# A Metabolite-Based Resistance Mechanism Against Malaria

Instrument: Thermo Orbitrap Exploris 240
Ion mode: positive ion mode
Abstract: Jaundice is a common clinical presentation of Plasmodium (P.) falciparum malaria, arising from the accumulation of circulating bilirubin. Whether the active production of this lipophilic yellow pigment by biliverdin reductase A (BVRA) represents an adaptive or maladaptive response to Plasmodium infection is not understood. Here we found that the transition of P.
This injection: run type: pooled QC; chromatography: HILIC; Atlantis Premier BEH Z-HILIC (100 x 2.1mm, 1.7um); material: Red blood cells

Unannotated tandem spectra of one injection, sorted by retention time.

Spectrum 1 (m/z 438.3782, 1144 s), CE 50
53.3575 = 85
58.0836 = 81
89.0599 = 100
89.2763 = 86
183.6623 = 86
314.4347 = 99
414.0899 = 91

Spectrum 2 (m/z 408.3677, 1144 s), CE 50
54.2207 = 92
73.8505 = 94
91.1380 = 90
98.1766 = 100
217.0607 = 91

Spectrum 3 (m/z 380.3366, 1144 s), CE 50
69.7681 = 92
86.8721 = 93
94.4406 = 100
213.4393 = 83
354.8380 = 76

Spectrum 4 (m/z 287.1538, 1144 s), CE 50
85.9738 = 21
97.0050 = 44
111.0204 = 27
177.0668 = 100
180.0808 = 82
193.8408 = 21
280.1300 = 21

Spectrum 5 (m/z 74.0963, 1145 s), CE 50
46.0650 = 10
74.0964 = 100

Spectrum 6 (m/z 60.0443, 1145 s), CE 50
42.0338 = 1
43.0178 = 36
60.0443 = 100

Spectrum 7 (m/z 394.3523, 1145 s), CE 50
209.2436 = 100
220.2121 = 100
220.2416 = 87
328.7114 = 87

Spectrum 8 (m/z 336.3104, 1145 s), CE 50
63.9835 = 86
68.2556 = 99
285.3156 = 100
293.0177 = 94

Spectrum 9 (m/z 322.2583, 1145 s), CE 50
79.9909 = 76
94.9044 = 100
137.1129 = 92
185.1581 = 74
187.1000 = 78

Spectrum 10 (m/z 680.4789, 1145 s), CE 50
83.7446 = 87
93.6319 = 81
94.9778 = 74
107.6388 = 77
121.4844 = 70
524.0670 = 100

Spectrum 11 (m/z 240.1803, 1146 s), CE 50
56.5354 = 89
96.2176 = 96
150.5519 = 100

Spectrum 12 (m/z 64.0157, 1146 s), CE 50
41.2173 = 85
42.2187 = 71
45.9427 = 91
46.8705 = 72
46.9331 = 81
46.9384 = 71
47.6219 = 79
47.7612 = 82
49.0638 = 74
49.3741 = 72
50.4830 = 92
50.6033 = 86
50.7175 = 84
51.1776 = 92
51.4962 = 75
52.7215 = 100
57.4536 = 76
60.3427 = 91
